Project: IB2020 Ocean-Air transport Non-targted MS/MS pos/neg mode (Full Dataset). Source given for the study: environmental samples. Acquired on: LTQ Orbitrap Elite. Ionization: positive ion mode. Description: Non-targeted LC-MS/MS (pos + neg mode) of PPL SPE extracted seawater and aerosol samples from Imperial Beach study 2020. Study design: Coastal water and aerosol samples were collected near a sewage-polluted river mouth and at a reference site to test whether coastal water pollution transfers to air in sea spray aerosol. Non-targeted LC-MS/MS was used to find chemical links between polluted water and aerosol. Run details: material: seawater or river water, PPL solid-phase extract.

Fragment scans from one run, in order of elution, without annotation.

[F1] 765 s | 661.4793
235.0336 80
311.2527 111
355.2808 450
385.2900 119
391.2191 107
399.3069 91
413.3195 92
435.2451 123
479.2728 333
661.4745 999

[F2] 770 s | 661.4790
191.0068 77
235.0326 81
355.2805 447
385.2898 91
391.2217 102
399.3070 83
413.3217 101
435.2461 125
479.2719 299
661.4744 999

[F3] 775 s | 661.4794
235.0332 69
311.2535 114
355.2800 398
385.2916 90
391.2200 110
399.3062 82
413.3221 115
435.2451 120
479.2725 283
661.4737 999

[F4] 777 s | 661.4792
235.0329 82
311.2540 87
355.2803 473
385.2905 102
391.2201 106
399.3065 87
413.3202 89
435.2465 106
479.2727 336
661.4747 999

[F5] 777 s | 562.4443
63.9709 132
68.8897 145
155.1112 168
167.8416 133
243.0302 132
323.9458 143
334.2333 999
340.6624 137
398.4148 134
488.8573 139

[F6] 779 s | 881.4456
270.9850 268
321.1791 128
323.0854 110
323.1948 158
329.0272 149
367.1121 115
603.2187 999
604.2238 79
605.2347 677
881.4460 593

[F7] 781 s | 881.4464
270.9846 288
321.1787 176
323.0850 143
323.1942 195
329.0262 179
367.1101 107
603.2178 999
604.2216 147
605.2334 719
881.4440 621

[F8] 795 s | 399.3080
381.3122 9
399.3056 999

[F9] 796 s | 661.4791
311.2540 112
355.2800 428
385.2900 102
391.2203 102
399.3045 79
413.3221 67
435.2446 121
465.2570 62
479.2730 295
661.4733 999

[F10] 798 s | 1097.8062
89.9396 29
186.2237 26
198.9797 31
225.9934 25
310.2790 34
327.2148 25
619.0947 27
986.3998 29
1039.3724 28
1097.8007 999

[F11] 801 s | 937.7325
97.9726 12
174.2072 12
248.3142 12
314.3705 11
339.8521 21
370.3815 12
541.9736 12
610.6865 14
866.0280 13
937.7274 999

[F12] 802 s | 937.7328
134.8535 11
169.1156 8
184.8114 9
303.8456 9
433.6975 8
501.4722 9
601.6047 9
702.9115 9
937.7285 999

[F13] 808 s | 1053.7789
74.0478 18
115.9350 20
197.2227 18
239.1167 21
241.8747 19
430.0834 21
609.9113 18
620.4371 20
655.9958 19
1053.7743 999

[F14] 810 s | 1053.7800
99.8651 17
158.1745 17
180.1724 17
415.0934 17
433.4637 17
735.9271 17
756.3159 17
815.3870 18
931.9991 18
1053.7743 999

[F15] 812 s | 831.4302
270.9850 211
273.1788 84
288.9948 42
321.1785 104
329.0260 130
555.2188 999
556.2233 81
603.2185 554
604.2163 37
831.4245 552

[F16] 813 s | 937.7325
138.9417 10
216.8527 10
271.2863 10
301.8421 10
319.6721 10
323.1578 11
335.2209 10
540.1553 9
707.9464 15
937.7280 999

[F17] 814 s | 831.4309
270.9849 200
273.1787 91
288.9953 38
321.1788 116
329.0256 104
555.2184 999
556.2218 168
603.2180 640
604.2224 147
831.4243 678

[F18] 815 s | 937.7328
82.9581 10
124.9769 10
184.9833 9
196.9838 9
260.8224 9
323.8689 9
472.8365 9
473.9306 9
853.9392 15
937.7274 999

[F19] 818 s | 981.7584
196.0494 17
283.2637 35
284.2664 33
285.2693 21
309.2789 31
310.2830 36
311.2841 16
753.5400 29
781.5731 23
981.7531 999

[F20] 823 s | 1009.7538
80.9173 13
131.9192 13
135.0509 12
196.0154 12
258.1991 14
273.0375 13
281.3029 12
871.6869 13
935.7990 13
1009.7490 999

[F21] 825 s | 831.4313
270.9850 221
273.1787 97
288.9967 37
321.1788 117
329.0261 110
555.2186 999
556.2210 150
603.2184 689
604.2205 117
831.4254 674

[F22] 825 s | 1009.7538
67.9324 15
74.0434 15
129.9472 16
130.0681 15
161.9700 16
211.1278 15
256.8977 15
529.8774 17
667.8953 18
1009.7479 999

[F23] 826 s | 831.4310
270.9847 186
273.1790 100
288.9943 51
321.1785 118
329.0259 118
555.2184 999
556.2214 72
603.2186 710
604.2202 61
831.4246 802

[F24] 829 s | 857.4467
270.9851 128
273.1792 42
288.9952 24
329.0255 73
347.1943 117
555.2186 999
555.2917 30
581.2311 23
629.2335 183
857.4420 362

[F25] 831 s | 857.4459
230.9937 24
270.9845 140
273.1806 52
288.9951 35
329.0268 84
347.1943 101
555.2182 999
629.2325 209
857.4417 457

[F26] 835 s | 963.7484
79.0728 24
81.0843 24
209.0804 23
309.2765 59
310.2802 116
311.2850 50
372.1851 24
689.0381 23
956.8701 25
963.7427 999

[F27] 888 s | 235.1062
111.0531 181
151.0384 476
175.0747 39
175.1115 38
179.1059 56
189.0909 30
207.0536 30
217.0837 36
217.1219 40
235.1053 999

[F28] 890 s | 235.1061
111.0531 178
151.0385 506
175.0748 28
175.1124 38
179.1065 64
189.0902 40
207.1008 27
217.0852 36
217.1211 55
235.1051 999

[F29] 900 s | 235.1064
111.0530 172
151.0384 518
175.0748 32
175.1112 32
179.1061 64
189.0898 26
189.1266 26
217.0849 24
217.1212 41
235.1043 999

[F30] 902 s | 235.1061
111.0530 156
151.0384 485
161.0953 24
175.0747 34
175.1118 31
179.1059 70
189.1278 33
217.0833 28
217.1219 53
235.1047 999

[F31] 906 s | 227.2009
100.1116 167
152.0227 10
156.9749 11
181.0862 16
185.0957 13
199.1111 26
199.1479 16
209.0977 12
209.1646 124
227.2008 999

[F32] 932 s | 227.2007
82.0389 10
100.1115 135
153.0199 11
171.0795 11
171.1153 11
183.1169 11
199.0733 12
199.1115 27
209.1644 127
227.2000 999
